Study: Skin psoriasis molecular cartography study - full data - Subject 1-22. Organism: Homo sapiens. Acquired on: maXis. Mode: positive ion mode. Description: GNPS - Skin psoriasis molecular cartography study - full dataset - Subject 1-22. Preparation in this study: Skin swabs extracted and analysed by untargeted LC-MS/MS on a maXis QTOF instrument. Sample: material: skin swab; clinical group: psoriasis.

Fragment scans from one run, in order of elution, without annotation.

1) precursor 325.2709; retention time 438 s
{226.043, 0.44}|{266.151, 0.59}|{266.201, 0.69}|{298.209, 1.00}

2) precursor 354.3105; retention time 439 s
{99.061, 0.06}|{101.040, 0.06}|{102.043, 0.06}|{113.101, 0.04}|{117.078, 0.05}|{118.084, 0.05}|{131.089, 0.05}|{135.081, 0.07}|{149.083, 0.06}|{165.093, 0.05}|{175.113, 0.04}|{181.986, 0.04}|{197.184, 0.04}|{285.273, 0.05}|{293.137, 0.04}|{295.289, 0.10}|{313.288, 0.19}|{314.311, 0.09}|{331.302, 1.00}|{332.302, 0.30}|{333.303, 0.07}|{349.315, 0.18}

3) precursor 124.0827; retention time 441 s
{123.094, 0.08}|{124.038, 0.21}|{124.088, 1.00}

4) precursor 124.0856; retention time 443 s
{123.096, 0.03}|{124.036, 0.14}|{124.088, 1.00}|{124.140, 0.01}

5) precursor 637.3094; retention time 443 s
{147.115, 0.08}|{175.013, 0.05}|{227.047, 0.06}|{238.122, 0.06}|{239.045, 0.07}|{284.103, 0.04}|{308.014, 0.06}|{310.303, 0.05}|{334.162, 0.07}|{337.026, 0.38}|{338.021, 0.05}|{393.095, 0.15}|{412.344, 0.06}|{462.235, 0.06}|{469.120, 0.13}|{525.178, 0.21}|{526.202, 0.07}|{581.244, 0.31}|{582.249, 0.06}|{583.248, 0.08}|{605.409, 0.05}|{637.309, 1.00}

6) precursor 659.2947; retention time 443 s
{79.051, 0.77}|{193.123, 0.51}|{235.171, 0.46}|{237.124, 0.47}|{268.188, 0.58}|{271.183, 0.58}|{317.179, 0.60}|{325.280, 1.00}|{347.155, 0.77}|{355.284, 0.58}|{378.232, 0.46}|{409.208, 0.94}|{420.370, 0.46}|{427.337, 0.88}|{446.313, 0.46}|{453.331, 0.49}|{537.332, 0.45}|{596.388, 0.51}|{621.415, 0.93}|{639.317, 0.75}|{639.413, 0.78}|{657.370, 0.46}

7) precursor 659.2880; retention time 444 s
{127.113, 0.80}|{141.093, 0.40}|{157.083, 0.40}|{187.142, 0.40}|{190.135, 0.59}|{196.123, 0.57}|{219.216, 0.58}|{223.096, 0.35}|{235.203, 0.35}|{240.176, 0.52}|{267.122, 0.37}|{279.137, 0.53}|{292.220, 0.82}|{313.275, 0.49}|{361.193, 0.50}|{395.330, 0.38}|{427.373, 0.50}|{441.338, 0.40}|{455.363, 0.53}|{527.189, 1.00}|{640.461, 0.43}|{656.437, 0.34}

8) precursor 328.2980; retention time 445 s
{90.088, 0.54}|{124.091, 0.54}|{132.100, 0.47}|{207.116, 0.61}|{223.757, 0.13}|{267.114, 0.38}|{282.280, 0.35}|{310.312, 0.96}|{311.301, 1.00}|{312.298, 0.23}

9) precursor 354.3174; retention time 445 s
{75.023, 0.03}|{77.010, 0.03}|{95.017, 0.07}|{101.038, 0.03}|{101.098, 0.04}|{117.071, 0.05}|{127.095, 0.04}|{131.087, 0.06}|{149.096, 0.03}|{181.192, 0.04}|{189.164, 0.04}|{239.093, 0.03}|{243.214, 0.04}|{258.070, 0.03}|{313.294, 0.16}|{314.298, 0.08}|{331.302, 1.00}|{332.302, 0.19}|{333.295, 0.06}|{336.284, 0.03}|{349.311, 0.07}|{354.317, 0.80}

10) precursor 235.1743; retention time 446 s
{86.096, 0.92}|{150.932, 1.00}|{165.073, 0.59}|{174.119, 0.28}|{178.090, 0.91}|{208.109, 0.70}

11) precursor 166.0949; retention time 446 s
{121.079, 0.38}|{124.087, 1.00}

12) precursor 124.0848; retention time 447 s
{123.093, 0.04}|{124.032, 0.13}|{124.087, 1.00}

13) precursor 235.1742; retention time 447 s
{176.090, 1.00}

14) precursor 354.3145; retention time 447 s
{117.064, 0.05}|{145.107, 0.06}|{146.106, 0.06}|{147.087, 0.08}|{157.108, 0.05}|{161.089, 0.07}|{187.146, 0.04}|{230.138, 0.06}|{235.247, 0.04}|{253.283, 0.04}|{270.164, 0.07}|{285.250, 0.04}|{303.277, 0.05}|{313.293, 0.15}|{330.926, 0.05}|{331.300, 1.00}|{332.302, 0.26}|{333.301, 0.05}|{336.318, 0.05}|{349.281, 0.05}|{349.303, 0.04}|{354.317, 0.56}

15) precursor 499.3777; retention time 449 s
{113.063, 0.24}|{161.136, 0.22}|{165.125, 0.21}|{175.147, 0.39}|{182.080, 0.26}|{187.147, 0.41}|{189.157, 0.22}|{191.177, 0.27}|{203.184, 0.24}|{221.188, 0.25}|{247.168, 0.43}|{249.186, 0.30}|{379.344, 0.23}|{394.228, 0.20}|{439.362, 0.45}|{440.309, 0.21}|{440.360, 0.20}|{475.406, 0.24}|{481.342, 0.33}|{497.281, 0.21}|{497.355, 0.30}|{499.385, 1.00}

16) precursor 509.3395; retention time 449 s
{97.062, 0.13}|{179.106, 0.23}|{195.103, 0.15}|{198.082, 0.15}|{207.128, 0.12}|{211.129, 0.13}|{227.236, 0.15}|{271.260, 0.19}|{311.139, 0.10}|{313.265, 0.16}|{362.974, 0.11}|{381.168, 0.15}|{409.257, 0.10}|{450.306, 0.25}|{467.315, 0.22}|{468.371, 0.12}|{485.815, 0.17}|{506.354, 0.13}|{507.319, 0.15}|{507.349, 0.17}|{507.379, 0.10}|{509.345, 1.00}

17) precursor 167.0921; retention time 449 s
{124.091, 1.00}

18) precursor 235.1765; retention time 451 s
{86.097, 0.93}|{198.137, 0.79}|{210.987, 1.00}

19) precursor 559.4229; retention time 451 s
{161.096, 0.11}|{163.148, 0.09}|{193.068, 0.13}|{193.086, 0.13}|{265.145, 0.11}|{297.214, 0.13}|{314.264, 0.11}|{328.188, 0.09}|{340.273, 0.12}|{351.111, 0.11}|{373.290, 0.09}|{375.250, 0.12}|{395.260, 0.08}|{396.421, 0.11}|{413.229, 0.11}|{483.378, 0.08}|{508.367, 0.12}|{513.247, 0.09}|{523.336, 0.12}|{525.410, 0.09}|{543.366, 0.12}|{559.417, 1.00}

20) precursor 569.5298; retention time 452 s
{137.954, 0.08}|{141.164, 0.10}|{167.077, 0.09}|{195.102, 0.09}|{199.092, 0.08}|{266.162, 0.07}|{271.161, 0.11}|{299.156, 0.09}|{311.315, 0.07}|{318.246, 0.08}|{347.130, 0.08}|{371.221, 0.09}|{383.246, 0.09}|{401.348, 0.08}|{415.210, 0.08}|{471.933, 0.07}|{507.347, 0.13}|{537.433, 0.10}|{567.309, 0.13}|{567.351, 0.08}|{567.396, 0.09}|{569.528, 1.00}

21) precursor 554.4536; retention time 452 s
{191.025, 0.17}|{195.142, 0.16}|{207.022, 0.18}|{219.099, 0.14}|{223.066, 0.44}|{232.140, 0.15}|{238.119, 0.15}|{285.011, 0.16}|{297.082, 0.18}|{299.052, 0.21}|{300.062, 0.17}|{331.226, 0.15}|{342.997, 0.14}|{355.064, 0.50}|{357.079, 0.29}|{371.099, 1.00}|{372.100, 0.68}|{373.101, 0.43}|{537.436, 0.25}|{551.338, 0.22}|{551.379, 0.21}|{554.462, 0.56}

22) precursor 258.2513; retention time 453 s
{102.064, 0.28}|{159.141, 0.22}|{199.168, 0.24}|{203.144, 0.10}|{211.105, 0.27}|{237.226, 0.22}|{258.253, 1.00}

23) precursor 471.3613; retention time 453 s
{111.081, 0.06}|{129.058, 0.01}|{139.074, 0.02}|{143.028, 0.02}|{151.117, 0.06}|{157.077, 0.06}|{175.089, 0.06}|{181.120, 0.03}|{212.833, 0.02}|{231.211, 0.03}|{286.193, 0.04}|{301.235, 0.03}|{348.188, 0.03}|{375.340, 0.02}|{409.305, 0.04}|{451.386, 0.04}|{455.311, 0.03}|{455.341, 0.03}|{469.266, 0.03}|{469.362, 0.19}|{471.360, 1.00}

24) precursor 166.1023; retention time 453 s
{107.065, 0.09}|{124.088, 0.32}|{148.089, 0.10}|{166.099, 1.00}

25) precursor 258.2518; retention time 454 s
{95.086, 0.27}|{96.027, 0.13}|{97.100, 0.27}|{101.063, 0.31}|{111.083, 0.34}|{111.112, 0.29}|{112.086, 0.43}|{131.105, 0.35}|{135.105, 0.29}|{149.126, 0.28}|{154.126, 0.19}|{159.129, 0.24}|{177.165, 0.21}|{187.098, 0.23}|{187.172, 0.33}|{198.120, 0.24}|{199.172, 0.17}|{215.195, 0.24}|{234.927, 0.21}|{258.252, 1.00}

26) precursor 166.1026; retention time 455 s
{120.081, 1.00}|{124.088, 0.75}|{151.010, 0.59}

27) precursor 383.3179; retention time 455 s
{101.073, 0.17}|{112.107, 0.13}|{181.100, 0.16}|{191.171, 0.10}|{265.157, 0.04}|{281.289, 0.14}|{308.082, 0.09}|{359.330, 0.15}|{381.183, 0.09}|{381.315, 0.09}|{383.314, 1.00}

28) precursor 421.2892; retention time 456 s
{157.094, 0.62}|{191.108, 0.27}|{242.015, 0.33}|{315.163, 0.51}|{319.271, 0.29}|{322.242, 0.25}|{352.121, 0.30}|{365.295, 0.39}|{387.367, 0.31}|{405.355, 1.00}|{419.287, 0.27}|{419.334, 0.31}|{419.358, 0.27}

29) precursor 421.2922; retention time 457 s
{133.084, 0.09}|{163.144, 0.08}|{168.081, 0.13}|{181.084, 0.05}|{183.040, 0.14}|{223.104, 0.10}|{235.168, 0.08}|{321.172, 0.05}|{352.304, 0.09}|{385.245, 0.05}|{385.300, 0.04}|{405.313, 0.12}|{405.353, 0.21}|{406.387, 0.07}|{419.352, 0.06}|{421.298, 1.00}

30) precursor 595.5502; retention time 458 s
{91.021, 0.08}|{95.084, 0.06}|{97.102, 0.11}|{99.083, 0.08}|{111.119, 0.07}|{117.096, 0.07}|{126.135, 0.08}|{161.120, 0.10}|{177.112, 0.17}|{209.134, 0.09}|{212.134, 0.09}|{237.020, 0.07}|{243.128, 0.09}|{249.186, 0.08}|{307.235, 0.08}|{334.281, 0.08}|{455.314, 0.08}|{461.255, 0.11}|{557.357, 0.09}|{564.378, 0.08}|{592.444, 0.08}|{595.543, 1.00}
